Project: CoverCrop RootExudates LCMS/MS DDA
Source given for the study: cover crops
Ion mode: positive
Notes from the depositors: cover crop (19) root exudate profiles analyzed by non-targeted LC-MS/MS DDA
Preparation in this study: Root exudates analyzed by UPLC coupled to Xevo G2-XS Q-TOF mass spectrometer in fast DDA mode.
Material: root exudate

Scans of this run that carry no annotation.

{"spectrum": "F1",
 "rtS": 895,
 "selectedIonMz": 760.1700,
 "ions": {"295.181": 202,"355.077": 172,"371.104": 223,"459.402": 155,"521.883": 155,"665.300": 244,"667.448": 196,"669.464": 208,"714.584": 178,"760.169": 999}}

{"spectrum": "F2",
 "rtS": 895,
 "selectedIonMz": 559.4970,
 "ions": {"234.160": 243,"245.076": 147,"260.235": 115,"282.192": 166,"373.224": 160,"446.287": 192,"486.295": 121,"519.432": 551,"519.449": 999,"520.452": 364}}

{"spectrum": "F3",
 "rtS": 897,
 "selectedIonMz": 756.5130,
 "ions": {"210.110": 804,"289.105": 999,"487.321": 361,"518.173": 458,"643.412": 361,"665.585": 402,"712.677": 374,"730.561": 458,"742.741": 361,"756.506": 671}}

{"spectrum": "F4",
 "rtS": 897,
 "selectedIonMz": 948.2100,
 "ions": {"127.150": 44,"188.103": 63,"257.788": 44,"310.709": 68,"379.239": 44,"395.090": 52,"680.933": 55,"707.127": 61,"914.154": 52,"948.198": 999}}

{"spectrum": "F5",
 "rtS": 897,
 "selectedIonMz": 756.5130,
 "ions": {"117.100": 463,"175.134": 609,"231.150": 439,"273.185": 487,"390.768": 585,"421.388": 755,"624.938": 999,"652.445": 439,"742.750": 487,"751.514": 487}}

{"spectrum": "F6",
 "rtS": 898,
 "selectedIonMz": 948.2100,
 "ions": {"123.038": 57,"545.264": 60,"564.338": 66,"611.466": 54,"778.436": 74,"780.191": 57,"855.930": 57,"866.936": 57,"881.153": 57,"948.201": 999}}

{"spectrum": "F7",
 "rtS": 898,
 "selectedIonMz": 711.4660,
 "ions": {"175.138": 817,"265.194": 636,"333.187": 431,"372.241": 454,"373.268": 931,"547.091": 568,"552.129": 636,"564.394": 999,"671.778": 749,"675.576": 500}}

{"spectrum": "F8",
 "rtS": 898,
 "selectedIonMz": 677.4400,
 "ions": {"234.933": 469,"324.689": 590,"361.219": 378,"398.107": 348,"412.183": 409,"477.287": 712,"507.158": 333,"627.368": 999,"636.243": 348,"636.531": 363}}

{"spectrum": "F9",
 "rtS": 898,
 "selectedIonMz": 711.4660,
 "ions": {"181.095": 843,"221.077": 656,"379.041": 937,"389.251": 999,"412.817": 562,"663.115": 624,"679.096": 593,"706.640": 562,"707.196": 874}}

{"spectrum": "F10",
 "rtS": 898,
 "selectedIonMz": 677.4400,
 "ions": {"161.027": 397,"243.134": 323,"294.179": 338,"389.156": 485,"463.037": 279,"521.082": 353,"533.395": 338,"560.484": 646,"562.360": 749,"576.893": 999}}

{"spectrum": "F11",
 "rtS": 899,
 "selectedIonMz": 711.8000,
 "ions": {"99.087": 999,"426.950": 615,"427.408": 768,"444.137": 666,"505.345": 461,"537.503": 538,"555.358": 538,"671.654": 768,"678.369": 615}}

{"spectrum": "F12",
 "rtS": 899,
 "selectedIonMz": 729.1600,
 "ions": {"247.823": 829,"361.208": 510,"557.415": 638,"563.379": 595,"591.379": 595,"600.503": 531,"611.408": 595,"648.974": 999,"689.437": 744,"712.668": 935}}

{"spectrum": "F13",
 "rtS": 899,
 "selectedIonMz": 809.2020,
 "ions": {"551.382": 112,"591.454": 127,"599.465": 198,"607.402": 78,"675.591": 97,"681.434": 82,"731.616": 71,"745.167": 116,"809.192": 999}}

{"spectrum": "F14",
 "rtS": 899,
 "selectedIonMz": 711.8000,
 "ions": {"97.102": 84,"191.246": 41,"226.055": 29,"341.344": 60,"426.311": 51,"500.965": 47,"572.348": 55,"600.517": 34,"629.767": 69,"711.808": 999}}

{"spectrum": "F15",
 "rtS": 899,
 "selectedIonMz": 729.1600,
 "ions": {"206.883": 473,"231.171": 999,"232.163": 806,"387.240": 859,"430.311": 438,"466.803": 438,"563.392": 649,"602.905": 456,"622.418": 438,"681.501": 719}}

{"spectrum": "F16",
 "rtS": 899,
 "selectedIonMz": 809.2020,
 "ions": {"137.094": 122,"215.144": 171,"305.678": 219,"337.933": 165,"365.220": 122,"369.362": 122,"433.967": 116,"496.827": 122,"718.526": 232,"809.211": 999}}

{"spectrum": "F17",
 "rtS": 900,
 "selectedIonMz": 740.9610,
 "ions": {"109.104": 607,"117.092": 901,"244.163": 842,"274.151": 666,"356.064": 490,"566.551": 999,"582.386": 509,"607.414": 861,"618.644": 646,"700.571": 509}}

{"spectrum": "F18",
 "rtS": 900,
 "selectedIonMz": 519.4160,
 "ions": {"209.147": 575,"282.055": 757,"293.087": 605,"308.289": 999,"418.256": 605,"434.246": 727,"485.306": 787,"492.318": 727,"501.178": 666}}

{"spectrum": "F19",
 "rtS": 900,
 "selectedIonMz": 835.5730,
 "ions": {"186.124": 87,"186.131": 117,"225.114": 144,"322.777": 63,"541.001": 198,"577.889": 99,"670.929": 96,"787.183": 66,"808.917": 321,"835.573": 999}}

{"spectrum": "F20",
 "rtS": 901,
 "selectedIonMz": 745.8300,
 "ions": {"214.164": 50,"283.021": 60,"312.783": 58,"429.089": 50,"590.379": 60,"593.386": 55,"609.741": 58,"630.583": 55,"663.964": 118,"745.832": 999}}

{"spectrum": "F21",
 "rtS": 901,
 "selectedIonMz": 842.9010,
 "ions": {"252.978": 117,"265.161": 113,"273.038": 135,"541.394": 104,"754.586": 104,"759.691": 130,"783.650": 130,"790.036": 122,"801.973": 148,"842.899": 999}}

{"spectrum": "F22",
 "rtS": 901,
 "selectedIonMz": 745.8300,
 "ions": {"270.704": 750,"394.463": 916,"492.062": 999,"604.544": 916,"664.941": 833,"685.563": 791,"710.791": 750,"732.291": 833}}

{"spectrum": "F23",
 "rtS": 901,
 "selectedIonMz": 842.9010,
 "ions": {"275.176": 64,"576.326": 148,"628.544": 107,"649.326": 87,"676.529": 76,"688.439": 84,"743.973": 61,"777.742": 87,"798.305": 76,"842.896": 999}}

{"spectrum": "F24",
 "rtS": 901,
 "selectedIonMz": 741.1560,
 "ions": {"193.089": 69,"291.135": 81,"291.215": 108,"563.358": 69,"595.517": 120,"616.468": 67,"643.398": 69,"701.420": 74,"719.624": 163,"741.159": 999}}

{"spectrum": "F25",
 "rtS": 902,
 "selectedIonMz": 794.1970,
 "ions": {"269.246": 158,"314.081": 165,"389.138": 138,"546.012": 172,"554.784": 186,"727.511": 138,"776.625": 172,"780.833": 179,"790.452": 151,"794.197": 999}}

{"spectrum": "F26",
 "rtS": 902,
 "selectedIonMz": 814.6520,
 "ions": {"313.341": 30,"321.206": 29,"333.203": 29,"443.417": 43,"578.770": 32,"617.113": 29,"644.416": 60,"691.965": 34,"768.500": 30,"814.654": 999}}

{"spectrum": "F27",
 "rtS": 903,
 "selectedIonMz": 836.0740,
 "ions": {"339.139": 71,"475.313": 74,"519.811": 77,"524.521": 82,"580.516": 97,"591.978": 82,"794.916": 80,"809.507": 71,"816.617": 71,"836.083": 999}}

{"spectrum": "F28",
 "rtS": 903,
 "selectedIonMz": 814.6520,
 "ions": {"100.107": 34,"250.155": 62,"273.143": 36,"357.230": 26,"477.322": 82,"545.419": 38,"592.423": 30,"796.559": 60,"812.475": 28,"814.649": 999}}

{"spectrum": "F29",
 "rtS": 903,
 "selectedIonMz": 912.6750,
 "ions": {"540.327": 97,"632.759": 90,"640.119": 83,"764.357": 87,"769.539": 83,"799.217": 104,"828.556": 104,"872.946": 104,"872.992": 73,"912.686": 999}}

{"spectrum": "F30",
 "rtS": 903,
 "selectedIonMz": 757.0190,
 "ions": {"281.194": 50,"293.903": 72,"299.957": 46,"344.206": 43,"407.229": 56,"495.318": 119,"503.100": 46,"697.645": 43,"754.434": 104,"757.029": 999}}

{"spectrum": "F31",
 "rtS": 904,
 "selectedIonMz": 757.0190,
 "ions": {"147.064": 363,"191.103": 436,"281.176": 436,"388.008": 382,"429.074": 382,"575.554": 436,"624.207": 418,"706.984": 999,"716.483": 490,"724.418": 418}}

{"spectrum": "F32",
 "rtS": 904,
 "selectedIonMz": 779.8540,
 "ions": {"147.001": 169,"217.118": 201,"497.347": 362,"695.901": 177,"733.635": 483,"734.556": 169,"743.644": 330,"747.500": 169,"762.670": 587,"779.845": 999}}

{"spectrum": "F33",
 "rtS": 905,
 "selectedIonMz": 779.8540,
 "ions": {"284.188": 51,"445.267": 59,"532.476": 61,"582.654": 44,"636.114": 64,"705.937": 49,"720.718": 54,"722.514": 51,"743.714": 49,"779.859": 999}}

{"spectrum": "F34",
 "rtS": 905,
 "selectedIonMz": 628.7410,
 "ions": {"161.033": 535,"194.086": 464,"229.073": 295,"265.255": 310,"305.021": 338,"415.259": 999,"519.157": 521,"550.843": 422,"598.250": 310,"616.729": 605}}

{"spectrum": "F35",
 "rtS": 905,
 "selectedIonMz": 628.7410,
 "ions": {"241.938": 500,"275.087": 739,"344.231": 478,"415.257": 456,"437.780": 500,"445.278": 543,"459.133": 999,"471.156": 739,"479.553": 804,"610.514": 999}}

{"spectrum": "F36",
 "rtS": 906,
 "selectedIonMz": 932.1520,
 "ions": {"477.977": 20,"623.051": 16,"628.405": 13,"685.445": 13,"705.141": 12,"714.436": 35,"774.173": 29,"784.020": 32,"874.455": 14,"932.149": 999}}

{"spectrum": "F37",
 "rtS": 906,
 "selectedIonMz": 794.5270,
 "ions": {"167.148": 196,"210.154": 77,"235.157": 83,"256.236": 86,"356.298": 125,"365.139": 74,"619.400": 74,"755.103": 74,"789.484": 95,"794.528": 999}}

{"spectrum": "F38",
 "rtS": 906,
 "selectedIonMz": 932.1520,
 "ions": {"133.108": 19,"411.785": 17,"741.547": 31,"746.620": 14,"778.950": 15,"790.332": 14,"837.570": 14,"886.246": 21,"929.258": 22,"932.143": 999}}

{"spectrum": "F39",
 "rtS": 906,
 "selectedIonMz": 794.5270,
 "ions": {"391.247": 56,"414.816": 39,"524.433": 54,"567.524": 91,"582.423": 37,"584.966": 39,"625.096": 89,"681.351": 52,"707.004": 50,"794.533": 999}}

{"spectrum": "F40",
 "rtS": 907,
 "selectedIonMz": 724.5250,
 "ions": {"57.035": 646,"273.104": 823,"330.691": 588,"410.292": 588,"466.311": 588,"481.358": 646,"526.839": 999,"577.463": 588,"669.420": 705,"685.497": 940}}

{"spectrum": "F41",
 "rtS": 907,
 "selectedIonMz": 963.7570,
 "ions": {"471.053": 67,"656.290": 42,"739.740": 53,"795.071": 44,"808.794": 44,"810.527": 42,"846.930": 53,"963.765": 999}}

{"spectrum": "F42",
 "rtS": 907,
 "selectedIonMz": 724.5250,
 "ions": {"251.038": 105,"410.749": 105,"467.810": 181,"474.824": 90,"489.357": 94,"555.349": 132,"648.940": 136,"685.432": 181,"696.392": 90,"724.534": 999}}

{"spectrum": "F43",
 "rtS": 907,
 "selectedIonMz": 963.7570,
 "ions": {"183.133": 36,"395.166": 40,"660.248": 36,"696.310": 40,"702.394": 79,"806.734": 38,"875.715": 70,"936.599": 36,"963.749": 999}}

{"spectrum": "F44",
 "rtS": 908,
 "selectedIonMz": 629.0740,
 "ions": {"273.957": 714,"283.087": 643,"313.067": 856,"465.129": 999,"546.959": 785,"548.938": 856,"627.122": 714}}

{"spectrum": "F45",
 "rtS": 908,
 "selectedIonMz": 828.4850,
 "ions": {"390.149": 787,"526.660": 757,"555.876": 727,"571.378": 818,"586.453": 727,"701.459": 848,"782.549": 939,"798.478": 999,"808.195": 757,"822.530": 939}}

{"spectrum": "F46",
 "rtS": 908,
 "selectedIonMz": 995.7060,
 "ions": {"235.157": 53,"353.231": 63,"385.179": 55,"491.204": 55,"503.044": 92,"655.908": 58,"704.221": 95,"732.811": 79,"978.657": 63,"995.710": 999}}

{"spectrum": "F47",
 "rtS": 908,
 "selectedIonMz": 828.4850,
 "ions": {"278.180": 413,"319.071": 434,"369.233": 717,"537.092": 413,"586.002": 630,"621.424": 434,"648.447": 434,"743.526": 999,"765.566": 630,"799.914": 630}}

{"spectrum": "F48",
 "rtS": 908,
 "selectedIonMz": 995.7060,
 "ions": {"108.968": 54,"157.122": 60,"233.095": 71,"493.000": 54,"772.914": 133,"850.269": 57,"868.053": 65,"950.000": 62,"961.670": 54,"995.695": 999}}

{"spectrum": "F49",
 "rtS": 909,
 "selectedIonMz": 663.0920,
 "ions": {"332.215": 230,"395.918": 999,"436.862": 269,"494.091": 359,"516.847": 333,"551.320": 294,"552.331": 320,"604.367": 294,"607.384": 256,"646.620": 282}}

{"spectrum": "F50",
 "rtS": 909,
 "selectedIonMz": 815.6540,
 "ions": {"81.078": 75,"198.136": 147,"518.344": 72,"614.392": 59,"678.463": 88,"735.001": 75,"769.494": 70,"783.070": 64,"795.013": 166,"815.651": 999}}

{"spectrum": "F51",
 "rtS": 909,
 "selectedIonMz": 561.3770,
 "ions": {"117.090": 116,"158.964": 209,"165.060": 80,"167.075": 80,"282.016": 214,"516.089": 111,"521.243": 111,"561.383": 999}}

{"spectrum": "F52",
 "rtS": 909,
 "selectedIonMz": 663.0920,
 "ions": {"87.046": 284,"190.053": 272,"371.374": 307,"487.331": 556,"496.259": 318,"542.935": 454,"551.334": 999,"577.355": 295,"607.403": 568,"623.352": 431}}

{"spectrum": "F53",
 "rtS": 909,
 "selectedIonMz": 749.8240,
 "ions": {"418.272": 112,"507.358": 156,"521.389": 117,"621.729": 162,"656.477": 128,"705.504": 128,"727.170": 234,"731.528": 151,"737.354": 117,"749.827": 999}}

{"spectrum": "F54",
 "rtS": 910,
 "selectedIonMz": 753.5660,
 "ions": {"153.961": 74,"411.935": 79,"476.355": 66,"621.410": 81,"650.925": 89,"707.465": 160,"731.496": 84,"731.847": 132,"732.158": 101,"753.573": 999}}

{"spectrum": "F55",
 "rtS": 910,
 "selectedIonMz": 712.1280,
 "ions": {"206.881": 585,"212.788": 512,"354.913": 804,"378.335": 536,"452.917": 877,"545.325": 512,"588.404": 585,"630.086": 999,"631.979": 560,"676.891": 755}}

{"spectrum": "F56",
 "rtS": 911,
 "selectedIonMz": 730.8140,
 "ions": {"325.289": 24,"369.367": 25,"407.365": 23,"427.196": 37,"474.539": 32,"614.686": 40,"616.933": 37,"711.478": 24,"714.967": 82,"730.821": 999}}

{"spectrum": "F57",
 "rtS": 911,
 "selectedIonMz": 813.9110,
 "ions": {"133.086": 247,"263.136": 247,"385.198": 999,"487.145": 635,"488.290": 294,"520.403": 317,"669.207": 247,"729.125": 294,"773.063": 294,"794.201": 294}}

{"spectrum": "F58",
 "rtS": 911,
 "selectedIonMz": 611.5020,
 "ions": {"173.127": 999,"177.107": 365,"215.068": 461,"333.197": 346,"358.077": 461,"417.213": 730,"467.238": 365,"469.108": 384,"521.248": 384,"553.341": 346}}

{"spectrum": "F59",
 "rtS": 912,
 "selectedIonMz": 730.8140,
 "ions": {"245.027": 33,"258.112": 39,"489.333": 37,"562.246": 32,"599.256": 33,"619.241": 34,"663.506": 38,"688.228": 29,"717.828": 25,"730.820": 999}}

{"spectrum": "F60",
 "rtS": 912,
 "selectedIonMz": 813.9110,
 "ions": {"172.106": 714,"345.253": 714,"372.029": 999,"510.224": 685,"580.326": 571,"581.400": 599,"725.711": 970,"747.657": 856,"768.853": 685,"802.322": 685}}

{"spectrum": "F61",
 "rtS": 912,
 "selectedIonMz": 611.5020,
 "ions": {"117.094": 848,"226.917": 605,"297.274": 696,"334.986": 575,"355.066": 999,"435.134": 666,"440.491": 666,"492.059": 605,"530.387": 605,"568.193": 575}}

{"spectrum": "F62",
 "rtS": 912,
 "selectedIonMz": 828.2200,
 "ions": {"187.147": 241,"231.166": 262,"274.145": 174,"327.902": 208,"500.145": 208,"605.916": 161,"740.719": 315,"788.505": 168,"811.660": 194,"828.226": 999}}

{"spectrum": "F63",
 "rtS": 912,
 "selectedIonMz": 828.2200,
 "ions": {"81.034": 542,"325.200": 600,"420.260": 514,"487.190": 514,"506.340": 571,"554.352": 514,"603.492": 999,"604.385": 657,"754.581": 714,"758.295": 771}}

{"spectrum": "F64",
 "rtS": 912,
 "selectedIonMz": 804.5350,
 "ions": {"311.328": 64,"358.068": 67,"411.308": 74,"459.714": 86,"498.310": 70,"591.385": 80,"750.156": 70,"759.586": 80,"798.512": 77,"804.535": 999}}

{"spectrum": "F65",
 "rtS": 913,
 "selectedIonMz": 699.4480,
 "ions": {"273.183": 91,"307.258": 109,"313.192": 91,"335.905": 100,"341.283": 91,"455.107": 91,"546.316": 132,"556.836": 109,"672.451": 114,"699.453": 999}}

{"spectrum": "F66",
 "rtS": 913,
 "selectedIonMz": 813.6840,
 "ions": {"114.891": 666,"125.021": 814,"400.976": 999,"506.453": 740,"531.254": 666,"534.466": 740,"600.306": 777,"737.457": 814,"758.302": 924,"786.610": 814}}

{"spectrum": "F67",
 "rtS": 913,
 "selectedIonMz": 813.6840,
 "ions": {"152.111": 381,"365.280": 472,"560.381": 509,"629.094": 654,"764.513": 599,"765.867": 999,"772.625": 527,"773.479": 545,"793.525": 799,"813.683": 582}}

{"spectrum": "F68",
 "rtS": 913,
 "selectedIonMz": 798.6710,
 "ions": {"190.095": 726,"191.947": 545,"195.100": 757,"219.177": 999,"507.068": 636,"568.377": 545,"612.934": 636,"679.469": 605,"680.458": 999}}

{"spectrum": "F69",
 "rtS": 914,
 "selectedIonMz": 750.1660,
 "ions": {"81.067": 95,"331.106": 95,"387.138": 170,"448.016": 99,"465.456": 356,"537.403": 83,"551.413": 95,"693.048": 95,"710.989": 83,"750.159": 999}}

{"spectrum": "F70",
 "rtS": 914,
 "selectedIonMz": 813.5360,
 "ions": {"125.095": 75,"221.045": 72,"317.174": 86,"530.404": 79,"625.911": 89,"628.382": 233,"677.833": 75,"728.530": 89,"768.491": 97,"813.536": 999}}

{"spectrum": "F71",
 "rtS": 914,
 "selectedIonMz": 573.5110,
 "ions": {"134.948": 56,"282.237": 65,"301.176": 62,"323.151": 96,"529.052": 140,"533.454": 999,"533.485": 230,"534.465": 196,"553.592": 62}}

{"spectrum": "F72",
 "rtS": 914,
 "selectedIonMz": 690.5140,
 "ions": {"284.096": 316,"347.194": 454,"368.158": 413,"474.065": 399,"573.473": 661,"573.495": 999,"589.520": 413,"621.379": 330,"630.181": 427,"662.444": 454}}

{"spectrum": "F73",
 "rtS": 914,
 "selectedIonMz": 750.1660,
 "ions": {"269.254": 88,"283.305": 88,"415.246": 69,"537.483": 66,"539.835": 61,"579.437": 56,"581.217": 58,"621.423": 58,"676.401": 82,"750.156": 999}}

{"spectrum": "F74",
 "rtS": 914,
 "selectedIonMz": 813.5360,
 "ions": {"301.072": 39,"471.227": 37,"559.068": 37,"769.910": 53,"772.542": 106,"773.469": 58,"774.463": 35,"786.554": 46,"793.516": 39,"813.544": 999}}

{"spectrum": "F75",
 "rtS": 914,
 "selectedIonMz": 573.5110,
 "ions": {"174.955": 28,"175.960": 28,"189.053": 72,"268.123": 53,"446.285": 35,"457.013": 37,"492.919": 37,"533.454": 999,"533.746": 29,"570.531": 34}}

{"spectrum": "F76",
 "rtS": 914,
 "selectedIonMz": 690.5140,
 "ions": {"243.134": 595,"313.143": 618,"431.293": 642,"510.870": 808,"516.320": 618,"522.096": 500,"547.321": 523,"573.474": 999,"622.236": 500,"649.441": 547}}

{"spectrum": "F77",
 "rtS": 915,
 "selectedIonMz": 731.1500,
 "ions": {"123.948": 26,"297.089": 22,"337.870": 36,"537.996": 24,"650.112": 24,"651.391": 36,"664.513": 41,"674.441": 34,"690.545": 25,"731.156": 999}}

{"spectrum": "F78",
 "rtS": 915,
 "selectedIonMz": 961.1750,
 "ions": {"107.967": 15,"429.181": 13,"614.868": 17,"648.426": 27,"683.473": 18,"802.754": 21,"874.975": 25,"933.646": 14,"945.749": 16,"961.166": 999}}

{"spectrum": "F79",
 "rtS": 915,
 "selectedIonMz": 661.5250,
 "ions": {"269.236": 600,"335.245": 666,"389.098": 899,"399.965": 766,"410.274": 766,"431.287": 766,"440.371": 899,"574.083": 799,"575.381": 966,"655.958": 999}}

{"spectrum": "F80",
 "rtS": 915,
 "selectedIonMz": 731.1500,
 "ions": {"175.138": 26,"297.232": 23,"495.051": 21,"527.025": 27,"604.910": 19,"661.442": 22,"667.653": 17,"687.559": 21,"694.442": 25,"731.160": 999}}

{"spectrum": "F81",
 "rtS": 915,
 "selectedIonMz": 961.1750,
 "ions": {"193.115": 16,"260.938": 16,"425.916": 27,"582.771": 16,"599.558": 17,"750.964": 19,"798.582": 34,"867.411": 16,"959.543": 24,"961.167": 999}}

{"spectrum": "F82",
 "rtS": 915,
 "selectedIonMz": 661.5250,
 "ions": {"409.801": 209,"436.218": 218,"447.295": 345,"461.358": 299,"461.808": 218,"516.969": 254,"581.619": 272,"583.396": 762,"654.949": 254,"661.525": 999}}

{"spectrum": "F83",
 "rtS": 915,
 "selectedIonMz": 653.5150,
 "ions": {"273.152": 456,"301.064": 264,"351.227": 264,"413.766": 309,"484.371": 500,"510.826": 294,"511.336": 264,"534.391": 999,"612.969": 456,"618.247": 294}}

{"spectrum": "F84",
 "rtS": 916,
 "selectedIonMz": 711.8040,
 "ions": {"102.974": 42,"343.216": 68,"497.360": 44,"503.549": 61,"537.050": 44,"649.555": 74,"671.244": 59,"671.400": 46,"687.527": 57,"711.814": 999}}

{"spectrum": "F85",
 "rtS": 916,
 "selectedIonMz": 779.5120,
 "ions": {"182.096": 118,"251.169": 110,"342.341": 110,"606.415": 105,"639.107": 89,"662.406": 118,"681.461": 89,"719.489": 211,"759.219": 105,"779.512": 999}}

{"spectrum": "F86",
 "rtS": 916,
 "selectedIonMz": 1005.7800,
 "ions": {"124.091": 42,"575.412": 59,"684.628": 56,"729.617": 42,"788.839": 52,"811.842": 56,"817.292": 54,"933.578": 68,"1005.768": 999}}

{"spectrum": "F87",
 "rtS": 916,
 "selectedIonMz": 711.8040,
 "ions": {"320.235": 177,"496.754": 148,"497.103": 148,"523.319": 458,"663.186": 236,"671.437": 281,"694.649": 185,"698.482": 355,"706.503": 414,"711.806": 999}}

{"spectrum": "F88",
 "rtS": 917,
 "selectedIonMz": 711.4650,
 "ions": {"104.994": 86,"136.090": 86,"297.277": 82,"323.967": 82,"508.292": 98,"549.354": 98,"617.420": 106,"630.979": 79,"707.033": 79,"711.461": 999}}

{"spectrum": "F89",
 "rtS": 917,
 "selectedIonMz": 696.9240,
 "ions": {"128.065": 374,"173.057": 733,"303.291": 312,"337.240": 406,"356.207": 374,"371.159": 343,"469.361": 390,"585.205": 281,"601.492": 640,"651.417": 999}}

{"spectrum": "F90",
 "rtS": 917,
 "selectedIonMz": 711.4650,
 "ions": {"71.081": 636,"206.193": 636,"237.162": 999,"304.004": 847,"315.072": 636,"370.175": 786,"484.199": 847,"638.581": 878,"659.702": 818,"670.983": 757}}

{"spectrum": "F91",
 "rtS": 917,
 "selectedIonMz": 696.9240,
 "ions": {"252.177": 799,"349.214": 932,"392.808": 699,"489.342": 832,"493.342": 999,"542.385": 666,"577.511": 699,"599.409": 765,"663.702": 999,"672.934": 699}}

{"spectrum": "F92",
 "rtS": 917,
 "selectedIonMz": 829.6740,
 "ions": {"245.153": 55,"264.184": 98,"265.123": 117,"557.144": 79,"690.932": 232,"745.598": 82,"786.782": 76,"788.488": 109,"826.516": 79,"829.667": 999}}

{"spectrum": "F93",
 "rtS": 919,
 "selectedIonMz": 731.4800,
 "ions": {"276.861": 38,"305.155": 59,"459.989": 51,"471.268": 44,"533.855": 42,"563.002": 40,"575.087": 111,"690.960": 40,"710.954": 42,"731.490": 999}}

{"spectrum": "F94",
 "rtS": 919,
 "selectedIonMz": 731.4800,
 "ions": {"267.181": 43,"291.275": 43,"391.074": 43,"500.485": 50,"524.343": 39,"583.388": 55,"678.201": 84,"682.453": 66,"699.466": 64,"731.489": 999}}

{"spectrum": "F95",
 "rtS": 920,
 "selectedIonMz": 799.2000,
 "ions": {"417.498": 122,"541.162": 138,"656.654": 164,"681.641": 143,"689.549": 117,"691.230": 122,"691.553": 138,"756.501": 109,"786.289": 281,"799.201": 999}}

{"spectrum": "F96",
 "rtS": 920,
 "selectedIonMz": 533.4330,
 "ions": {"224.094": 922,"245.037": 692,"278.993": 730,"329.099": 999,"351.254": 884,"381.013": 692,"419.655": 846,"427.293": 730}}

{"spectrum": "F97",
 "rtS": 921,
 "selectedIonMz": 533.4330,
 "ions": {"109.061": 974,"123.115": 500,"167.965": 699,"170.129": 999,"226.260": 500,"240.101": 600,"265.116": 874,"447.847": 600}}

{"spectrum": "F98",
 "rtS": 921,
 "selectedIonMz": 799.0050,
 "ions": {"168.127": 967,"221.116": 999,"270.193": 967,"271.206": 806,"427.176": 580,"467.310": 580,"506.156": 612,"641.946": 677,"780.102": 741}}

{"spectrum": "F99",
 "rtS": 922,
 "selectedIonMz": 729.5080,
 "ions": {"220.148": 527,"387.249": 581,"395.765": 999,"460.799": 454,"496.835": 472,"525.342": 472,"563.371": 545,"564.391": 472,"585.576": 945,"729.498": 945}}

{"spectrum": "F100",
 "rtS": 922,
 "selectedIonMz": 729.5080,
 "ions": {"175.088": 551,"233.086": 673,"302.203": 775,"408.764": 693,"410.771": 999,"444.289": 551,"447.306": 428,"557.446": 673,"679.890": 449,"729.517": 490}}
